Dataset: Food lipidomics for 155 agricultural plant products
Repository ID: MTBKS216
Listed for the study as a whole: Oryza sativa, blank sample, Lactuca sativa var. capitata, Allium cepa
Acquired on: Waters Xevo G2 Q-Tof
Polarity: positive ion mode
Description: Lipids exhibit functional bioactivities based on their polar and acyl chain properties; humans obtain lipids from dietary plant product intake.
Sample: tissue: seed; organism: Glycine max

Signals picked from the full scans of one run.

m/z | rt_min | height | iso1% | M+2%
944.7944 | 6.81 | 1.2e3 | - | -
905.7661 | 6.85 | 2.4e3 | - | -
1004.8321 | 6.85 | 1.6e3 | 58 | -
713.4763 | 6.85 | 1.1e3 | - | -
999.8006 | 6.85 | 6.3e2 | - | -
889.6475 | 6.89 | 3.4e3 | - | -
954.7588 | 6.89 | 3.1e3 | - | -
871.7426 | 6.89 | 2.0e3 | - | -
597.4877 | 6.89 | 1.9e3 | - | -
980.8019 | 6.89 | 1.3e3 | - | -
875.7226 | 6.89 | 9.2e2 | - | -
989.7966 | 6.89 | 8.0e2 | 70 | -
981.7859 | 6.92 | 2.6e3 | 72 | -
932.6740 | 6.92 | 2.2e3 | - | -
1040.8419 | 6.92 | 1.9e3 | 80 | -
1001.6156 | 6.92 | 1.8e3 | - | -
915.5074 | 6.92 | 1.2e3 | - | -
1011.8104 | 6.92 | 1.1e3 | - | -
994.8050 | 6.92 | 9.0e2 | 49 | -
936.6832 | 6.92 | 7.8e2 | - | -
980.7865 | 6.96 | 1.7e3 | - | -
966.7965 | 6.96 | 1.7e3 | - | -
998.7944 | 6.96 | 1.4e3 | - | -
970.8289 | 6.96 | 1.0e3 | - | -
103.1129 | 6.96 | 8.6e2 | - | -
1007.8624 | 6.96 | 8.0e2 | - | -
1005.6474 | 6.96 | 7.6e2 | - | -
913.5752 | 6.96 | 5.6e2 | - | -
958.8015 | 6.99 | 3.5e3 | - | -
937.7081 | 6.99 | 2.1e3 | - | -
985.8262 | 6.99 | 1.9e3 | - | -
937.8292 | 6.99 | 1.2e3 | - | -
1044.8648 | 6.99 | 8.0e2 | - | -
427.3739 | 6.99 | 6.7e2 | - | -
213.1160 | 6.99 | 5.6e2 | - | -
985.8114 | 7.03 | 1.5e3 | - | -
877.7615 | 7.03 | 1.0e3 | - | -
984.7777 | 7.03 | 8.4e2 | - | -
973.8245 | 7.03 | 7.5e2 | - | -
575.4965 | 7.03 | 7.2e2 | - | -
720.5412 | 7.03 | 6.1e2 | - | -
1031.8749 | 7.03 | 5.7e2 | - | -
634.5308 | 7.03 | 5.4e2 | - | -
961.8282 | 7.06 | 2.3e3 | - | -
188.9577 | 7.06 | 1.2e3 | - | -
399.3500 | 7.06 | 8.9e2 | - | -
907.6773 | 7.10 | 2.3e3 | - | -
945.8377 | 7.10 | 1.0e3 | - | -
896.7472 | 7.13 | 3.2e3 | - | -
905.7949 | 7.13 | 2.3e3 | - | -
1003.8463 | 7.13 | 1.9e3 | 40 | -
692.5257 | 7.13 | 1.9e3 | - | -
873.7661 | 7.13 | 1.8e3 | - | -
1002.8531 | 7.17 | 1.3e3 | - | -
982.8084 | 7.20 | 2.7e3 | 99 | -
1003.6360 | 7.20 | 1.9e3 | - | -
1012.8122 | 7.20 | 1.3e3 | - | -
996.8223 | 7.20 | 1.2e3 | - | -
969.8070 | 7.20 | 1.2e3 | - | -
599.4943 | 7.20 | 1.0e3 | - | -
858.7385 | 7.20 | 6.8e2 | - | -
600.5061 | 7.20 | 5.9e2 | - | -
1042.8639 | 7.24 | 2.5e3 | 96 | -
924.7753 | 7.24 | 1.3e3 | - | -
872.7743 | 7.24 | 9.8e2 | - | -
992.8065 | 7.24 | 9.3e2 | - | -
991.8228 | 7.24 | 6.4e2 | - | -
969.8396 | 7.24 | 5.9e2 | - | -
171.1542 | 7.27 | 8.9e2 | - | -
712.4949 | 7.30 | 2.8e3 | - | -
865.7083 | 7.30 | 2.2e3 | - | -
916.9310 | 7.30 | 1.3e3 | - | -
228.1938 | 7.30 | 9.7e2 | - | -
918.6408 | 7.30 | 9.2e2 | - | -
427.3793 | 7.30 | 7.7e2 | - | -
939.7678 | 7.34 | 3.1e3 | - | -
688.4894 | 7.34 | 1.9e3 | - | -
1032.8668 | 7.34 | 1.6e3 | - | -
907.7899 | 7.34 | 1.6e3 | - | -
692.5163 | 7.34 | 1.5e3 | - | -
923.7331 | 7.34 | 1.0e3 | - | -
183.1002 | 7.34 | 8.5e2 | - | -
193.1401 | 7.34 | 6.6e2 | - | -
908.8066 | 7.34 | 6.2e2 | - | -
959.8232 | 7.37 | 3.6e3 | - | -
905.7603 | 7.37 | 2.4e3 | - | -
815.6914 | 7.37 | 2.4e3 | - | -
933.8041 | 7.37 | 2.2e3 | - | -
867.7723 | 7.37 | 2.0e3 | - | -
896.6932 | 7.37 | 1.5e3 | - | -
420.3090 | 7.37 | 1.3e3 | - | -
867.7036 | 7.37 | 1.1e3 | - | -
103.1097 | 7.37 | 9.5e2 | - | -
169.0868 | 7.37 | 9.2e2 | - | -
871.7408 | 7.41 | 2.5e3 | - | -
1004.8331 | 7.41 | 2.5e3 | - | -
927.8029 | 7.41 | 2.3e3 | - | -
963.8371 | 7.41 | 1.5e3 | - | -
575.5018 | 7.41 | 9.9e2 | - | -
1018.8589 | 7.44 | 2.6e3 | - | -
